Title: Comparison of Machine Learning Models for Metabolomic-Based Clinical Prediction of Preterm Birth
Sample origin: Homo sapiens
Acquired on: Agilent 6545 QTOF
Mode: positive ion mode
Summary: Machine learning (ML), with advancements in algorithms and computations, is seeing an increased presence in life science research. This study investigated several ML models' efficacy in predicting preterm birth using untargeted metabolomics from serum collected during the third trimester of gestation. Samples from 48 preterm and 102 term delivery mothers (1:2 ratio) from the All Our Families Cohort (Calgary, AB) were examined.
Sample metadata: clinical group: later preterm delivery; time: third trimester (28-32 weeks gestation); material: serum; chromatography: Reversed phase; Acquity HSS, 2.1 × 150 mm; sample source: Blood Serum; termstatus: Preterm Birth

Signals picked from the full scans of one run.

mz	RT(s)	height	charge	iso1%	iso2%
389.734	429	8.7e2	-	-	-
341.193	429	1.5e3	1	22	-
121.528	429	6.6e2	-	-	-
142.041	429	6.2e2	-	-	-
386.755	429	5.5e2	-	-	-
255.156	429	5.5e2	-	-	-
509.271	429	4.8e2	-	-	-
411.245	430	2.5e3	2	36	-
145.065	430	1.4e3	-	-	-
755.474	430	1.1e3	-	-	-
185.057	430	5.9e2	-	-	-
712.451	430	5.1e2	-	-	-
389.233	430	2.2e3	-	-	-
270.206	430	4.7e2	-	-	-
430.780	430	8.2e2	-	-	-
117.069	430	7.0e2	-	-	-
408.767	430	6.3e2	-	-	-
422.268	430	4.7e2	-	-	-
91.007	430	4.6e2	-	-	-
433.259	431	2.4e3	2	43	-
239.163	431	8.3e2	-	-	-
400.254	431	5.3e2	-	-	-
444.281	431	5.1e2	-	-	-
157.070	431	2.4e3	2	16	-
455.271	431	2.3e3	1	18	-
158.154	431	1.3e3	-	-	-
227.059	431	1.1e3	-	-	-
799.500	431	6.3e2	-	-	-
125.096	431	6.1e2	-	-	-
328.096	431	5.4e2	-	-	-
219.175	431	4.5e2	-	-	-
313.133	431	1.9e3	1	18	-
571.344	431	1.8e3	1	26	-
593.327	431	1.2e3	-	-	-
320.183	431	1.1e3	-	-	-
359.137	431	9.5e2	-	-	-
185.570	431	8.5e2	-	-	-
329.104	431	8.2e2	-	-	-
294.158	431	7.8e2	-	-	-
243.136	431	5.8e2	-	-	-
587.308	431	4.5e2	-	-	-
263.161	432	1.7e3	1	17	-
301.198	432	9.1e2	-	-	-
477.786	432	8.5e2	2	41	-
171.102	432	6.2e2	-	-	-
452.794	432	5.7e2	-	-	-
474.806	432	5.1e2	-	-	-
382.144	432	5.1e2	-	-	-
373.219	432	1.9e3	-	-	-
455.773	432	9.7e2	-	-	-
626.352	433	1.9e3	1	30	-
648.334	433	9.2e2	1	34	-
332.653	433	6.6e2	2	52	-
466.294	433	4.7e2	-	-	-
311.146	433	4.4e2	-	-	-
477.286	433	1.8e3	-	-	-
380.278	433	4.5e2	-	-	-
499.297	434	1.7e3	-	-	-
285.166	434	7.3e2	-	-	-
353.193	434	6.2e2	-	-	-
488.300	434	8.6e2	-	-	-
466.314	434	7.4e2	-	-	-
521.812	434	5.7e2	-	-	-
543.826	434	4.9e2	-	-	-
396.221	434	4.5e2	-	-	-
252.635	434	4.3e2	-	-	-
496.819	434	4.2e2	-	-	-
565.337	434	5.7e2	-	-	-
478.351	435	9.5e2	-	-	-
521.312	435	1.1e3	-	-	-
127.112	435	2.6e3	-	-	-
150.072	435	1.0e3	-	-	-
57.069	435	9.7e2	-	-	-
266.145	435	8.6e2	-	-	-
339.177	435	5.5e2	-	-	-
230.144	435	4.4e2	-	-	-
131.002	436	2.7e3	-	-	-
219.160	436	2.7e3	-	-	-
347.208	436	1.7e3	2	32	-
320.101	436	1.5e3	-	-	-
217.120	436	8.3e2	-	-	-
543.324	436	7.0e2	-	-	-
521.261	436	6.7e2	-	-	-
414.299	436	6.7e2	-	-	-
499.799	436	6.4e2	-	-	-
472.302	436	4.6e2	-	-	-
267.192	436	4.4e2	-	-	-
490.220	436	4.3e2	-	-	-
188.000	436	2.5e3	-	-	-
172.028	436	1.2e3	-	-	-
170.083	436	1.1e3	-	-	-
313.097	436	1.0e3	-	-	-
327.141	436	1.0e3	-	-	-
246.119	436	7.9e2	-	-	-
466.328	436	7.5e2	-	-	-
109.101	436	7.4e2	-	-	-
248.117	436	7.2e2	-	-	-
175.080	436	5.9e2	-	-	-
432.310	436	4.9e2	-	-	-
241.141	436	2.7e3	1	12	-
291.156	436	1.3e3	-	-	-
450.320	436	5.2e2	-	-	-
313.198	436	4.6e2	-	-	-
319.082	436	4.3e2	-	-	-
309.167	437	1.3e3	-	-	-
283.151	437	5.4e2	-	-	-
445.276	437	1.8e3	1	21	-
345.224	437	1.7e3	-	-	-
209.115	437	1.4e3	-	-	-
418.235	438	5.6e2	-	-	-
208.170	438	4.5e2	-	-	-
325.161	438	4.7e2	-	-	-
440.247	438	6.7e2	-	-	-
265.177	439	2.1e3	-	-	-
219.174	439	8.9e2	-	-	-
247.131	439	6.2e2	-	-	-
84.959	439	1.2e3	-	-	-
433.275	439	2.5e3	1	21	-
267.156	440	7.0e2	-	-	-
428.320	440	4.6e2	-	-	-
132.567	440	5.0e2	-	-	-
213.147	440	2.7e3	-	-	-
378.152	440	6.6e2	-	-	-
477.301	441	1.6e3	1	23	-
167.143	441	1.4e3	-	-	-
351.177	441	1.4e3	-	-	-
185.154	441	9.9e2	-	-	-
123.116	441	5.4e2	-	-	-
159.555	441	1.8e3	-	-	-
277.083	441	6.4e2	-	-	-
279.192	441	5.4e2	-	-	-
462.261	441	4.6e2	-	-	-
499.229	442	2.4e3	1	22	-
105.033	442	1.6e3	-	-	-
323.079	442	9.9e2	-	-	-
337.198	442	4.8e2	-	-	-
206.088	442	5.0e2	-	-	-
247.093	442	4.4e2	-	-	-
390.252	442	9.6e2	-	-	-
271.050	442	9.5e2	-	-	-
69.994	442	8.7e2	-	-	-
355.211	442	8.1e2	-	-	-
243.055	442	7.1e2	-	-	-
216.097	442	6.1e2	-	-	-
355.144	442	5.8e2	-	-	-
267.193	442	4.7e2	-	-	-
226.052	443	7.5e2	-	-	-
210.080	443	7.0e2	-	-	-
147.031	443	6.9e2	-	-	-
169.053	443	6.3e2	-	-	-
565.353	443	5.3e2	-	-	-
139.041	443	4.9e2	-	-	-
249.109	443	4.8e2	-	-	-
296.255	443	7.9e2	-	-	-
205.143	444	1.2e3	-	-	-
134.118	444	4.4e2	-	-	-
218.115	444	5.6e2	-	-	-
87.044	444	6.7e2	-	-	-
158.154	444	5.6e2	-	-	-
237.109	445	7.5e2	-	-	-
172.028	445	2.0e3	-	-	-
357.192	445	7.7e2	-	-	-
367.172	445	6.8e2	-	-	-
178.070	445	6.5e2	-	-	-
307.101	445	6.1e2	-	-	-
332.183	445	6.1e2	-	-	-
247.122	446	2.7e3	-	-	-
248.117	446	1.9e3	2	25	-
107.966	446	1.2e3	-	-	-
230.248	446	9.7e2	-	-	-
313.097	446	9.0e2	-	-	-
129.057	446	6.0e2	-	-	-
405.078	446	4.7e2	-	-	-
349.204	446	2.0e3	2	31	-
388.088	446	1.1e3	-	-	-
325.093	446	9.6e2	-	-	-
183.069	446	9.3e2	-	-	-
247.620	446	8.1e2	-	-	-
373.664	446	7.9e2	-	-	-
374.167	446	7.8e2	2	52	-
321.084	446	6.0e2	-	-	-
191.996	446	5.4e2	-	-	-
90.976	446	4.7e2	-	-	-
361.069	446	4.6e2	-	-	-
376.184	446	4.6e2	-	-	-
339.219	446	2.7e3	2	39	-
355.194	446	2.7e3	2	40	-
275.116	446	2.6e3	1	12	-
365.125	446	2.6e3	1	12	17
461.268	446	2.4e3	-	-	-
319.083	446	2.3e3	-	-	-
240.129	446	1.8e3	-	-	-
481.274	446	1.7e3	1	24	-
230.144	446	1.6e3	2	36	-
356.195	446	1.0e3	2	37	-
456.283	446	6.4e2	2	63	-
112.991	446	6.1e2	-	-	-
354.697	446	5.5e2	-	-	-
145.122	446	5.0e2	-	-	-
378.059	446	4.9e2	-	-	-
288.289	446	4.8e2	-	-	-
170.083	447	2.0e3	-	-	-
371.098	447	1.9e3	1	19	-
512.203	447	1.1e3	-	-	-
349.157	447	1.1e3	-	-	-
475.257	447	1.0e3	-	-	-
369.188	447	8.7e2	-	-	-
245.621	447	8.3e2	-	-	-
482.739	447	7.5e2	2	74	-
131.929	447	6.5e2	-	-	-
223.049	447	5.7e2	-	-	-
88.932	447	4.3e2	-	-	-
309.128	447	2.2e3	-	-	-
251.125	447	2.2e3	1	13	-
109.101	447	1.4e3	-	-	-
257.106	447	9.4e2	-	-	-
488.226	447	5.6e2	-	-	-
364.117	447	9.3e2	-	-	-
366.182	447	7.1e2	2	39	-
245.115	448	2.6e3	-	-	-
150.072	448	2.5e3	-	-	-
57.069	448	1.8e3	-	-	-
276.157	448	7.4e2	-	-	-
325.164	448	7.0e2	-	-	-
318.075	448	1.5e3	-	-	-
299.146	448	6.8e2	-	-	-
279.156	448	1.1e3	-	-	-
281.135	448	5.9e2	-	-	-
353.193	448	4.4e2	-	-	-
150.572	449	4.4e2	-	-	-
310.200	449	4.2e2	-	-	-
290.268	449	1.0e3	-	-	-
385.182	449	7.5e2	-	-	-
313.198	449	1.8e3	-	-	-
307.151	449	6.5e2	-	-	-
289.140	449	4.9e2	-	-	-
261.145	450	9.5e2	-	-	-
282.113	450	9.3e2	-	-	-
293.136	450	9.1e2	-	-	-
315.177	450	8.6e2	-	-	-
175.079	450	9.9e2	-	-	-
205.120	450	5.9e2	-	-	-
259.130	450	4.7e2	-	-	-
293.172	450	1.5e3	-	-	-
359.203	450	8.7e2	-	-	-
371.203	450	4.3e2	-	-	-
233.151	450	4.2e2	-	-	-
311.146	451	6.6e2	-	-	-
223.169	451	6.4e2	-	-	-
249.146	451	1.6e3	-	-	-
277.141	451	8.6e2	-	-	-
295.188	451	7.5e2	-	-	-
243.158	451	5.4e2	-	-	-
247.130	451	1.9e3	-	-	-
403.229	451	7.3e2	-	-	-
211.131	452	1.9e3	-	-	-
233.113	452	5.2e2	-	-	-
451.289	452	4.8e2	-	-	-
463.282	452	4.7e2	-	-	-
485.295	452	4.5e2	-	-	-
418.253	453	2.3e3	-	-	-
462.279	453	2.3e3	2	46	-
484.292	453	2.0e3	2	54	-
337.162	453	9.0e2	-	-	-
550.331	454	1.2e3	2	53	-
481.814	454	8.5e2	2	39	-
367.210	454	5.7e2	-	-	-
415.775	454	5.1e2	-	-	-
272.258	454	5.1e2	-	-	-
616.370	454	4.8e2	-	-	-
506.305	454	1.8e3	2	55	-
572.344	454	8.9e2	2	59	-
528.820	454	7.9e2	2	36	-
184.170	454	4.2e2	-	-	-
440.266	454	2.4e3	2	50	-
725.464	454	1.0e3	1	33	-
418.755	454	1.0e3	-	-	-
594.358	454	7.1e2	-	-	-
525.840	454	5.6e2	2	59	-
813.516	454	4.5e2	-	-	-
637.411	455	1.2e3	-	-	-
437.788	455	7.0e2	-	-	-
393.187	455	5.2e2	-	-	-
495.314	455	4.3e2	-	-	-
374.227	455	1.2e3	2	38	-
219.135	455	8.0e2	-	-	-
147.031	455	7.1e2	-	-	-
459.802	455	6.7e2	-	-	-
503.828	455	6.0e2	2	49	-
528.318	455	1.4e3	-	-	-
90.008	455	5.2e2	-	-	-
158.154	456	1.9e3	-	-	-
221.151	456	5.8e2	-	-	-
396.240	456	1.9e3	2	43	-
681.438	456	1.3e3	1	30	-
769.490	456	6.6e2	-	-	-
429.274	456	4.2e2	-	-	-
302.214	456	1.3e3	-	-	-
594.859	456	5.2e2	-	-	-
136.060	456	4.2e2	-	-	-
239.162	457	6.1e2	-	-	-
311.182	457	9.7e2	-	-	-
112.955	457	4.8e2	-	-	-
132.004	457	1.2e3	-	-	-
239.126	457	8.4e2	-	-	-
301.140	457	6.4e2	-	-	-
177.007	457	4.3e2	-	-	-
593.385	458	8.2e2	1	37	-
506.337	459	1.8e3	1	17	-
500.378	459	6.5e2	-	-	-
425.243	459	5.0e2	-	-	-
238.141	459	6.3e2	-	-	-
286.143	460	1.4e3	-	-	-
225.128	460	1.2e3	-	-	-
203.147	460	5.4e2	-	-	-
277.141	460	1.6e3	-	-	-
549.356	460	8.7e2	1	38	-
249.109	460	7.8e2	-	-	-
221.115	460	7.6e2	-	-	-
447.255	460	5.4e2	-	-	-
469.269	460	5.2e2	2	50	-
341.183	461	8.3e2	-	-	-
491.282	461	5.5e2	-	-	-
315.215	461	9.9e2	-	-	-
252.184	461	4.2e2	-	-	-
181.123	462	7.6e2	-	-	-
548.340	462	1.6e3	-	-	-
203.104	462	1.5e3	-	-	-
253.141	462	1.1e3	-	-	-
343.294	462	6.6e2	-	-	-
206.117	463	8.6e2	-	-	-
519.295	463	5.0e2	-	-	-
279.156	463	1.8e3	-	-	-
96.960	463	7.9e2	-	-	-
285.258	463	1.9e3	1	22	-
268.188	463	1.8e3	-	-	-
185.154	464	7.3e2	-	-	-
231.063	464	5.9e2	-	-	-
297.130	464	5.5e2	-	-	-
237.146	464	1.2e3	-	-	-
289.201	464	7.2e2	-	-	-
271.190	465	7.2e2	-	-	-
297.167	465	5.7e2	-	-	-
191.146	465	4.5e2	-	-	-
213.128	465	1.2e3	-	-	-
208.134	465	1.0e3	-	-	-
329.195	465	5.7e2	-	-	-
429.247	465	4.6e2	-	-	-
180.102	466	5.6e2	-	-	-
223.167	466	5.1e2	-	-	-
316.187	467	6.9e2	-	-	-
255.168	467	1.8e3	-	-	-
333.166	467	5.9e2	-	-	-
363.213	467	5.1e2	-	-	-
327.192	468	5.1e2	-	-	-
172.169	469	1.1e3	-	-	-
281.172	470	7.9e2	-	-	-
208.065	470	5.1e2	-	-	-
405.187	470	1.4e3	-	-	-
209.115	470	5.7e2	-	-	-
180.136	471	1.8e3	-	-	-
255.192	471	4.8e2	-	-	-
214.253	471	6.9e2	-	-	-
251.125	471	8.9e2	-	-	-
483.255	471	5.2e2	-	-	-
109.101	472	6.6e2	-	-	-
247.167	472	5.6e2	-	-	-
601.866	472	5.4e2	-	-	-
554.861	472	4.6e2	-	-	-
142.976	472	7.2e2	-	-	-
391.208	472	5.6e2	-	-	-
230.248	472	2.5e3	-	-	-
579.364	473	1.6e3	1	27	-
623.390	473	9.0e2	1	30	-
160.957	473	7.1e2	-	-	-
667.419	473	4.9e2	-	-	-
557.340	473	1.4e3	2	56	-
601.365	473	9.4e2	-	-	-
579.854	473	6.5e2	-	-	-
262.178	473	4.9e2	-	-	-
340.283	473	4.7e2	-	-	-
535.338	474	2.3e3	1	25	-
431.260	474	1.6e3	1	23	-
337.162	474	6.2e2	-	-	-
359.239	474	1.4e3	-	-	-
322.200	474	6.6e2	-	-	-
207.135	475	9.5e2	-	-	-
535.828	475	9.4e2	-	-	-
486.362	475	5.4e2	-	-	-
503.318	475	1.9e3	1	21	-
513.815	475	9.2e2	-	-	-
295.188	475	8.0e2	-	-	-
442.336	475	6.9e2	-	-	-
532.848	475	5.0e2	-	-	-
127.073	475	4.8e2	-	-	-
502.322	475	4.3e2	-	-	-
295.151	476	1.0e3	-	-	-
404.269	476	7.8e2	-	-	-
239.162	476	1.9e3	-	-	-
633.254	476	4.5e2	-	-	-
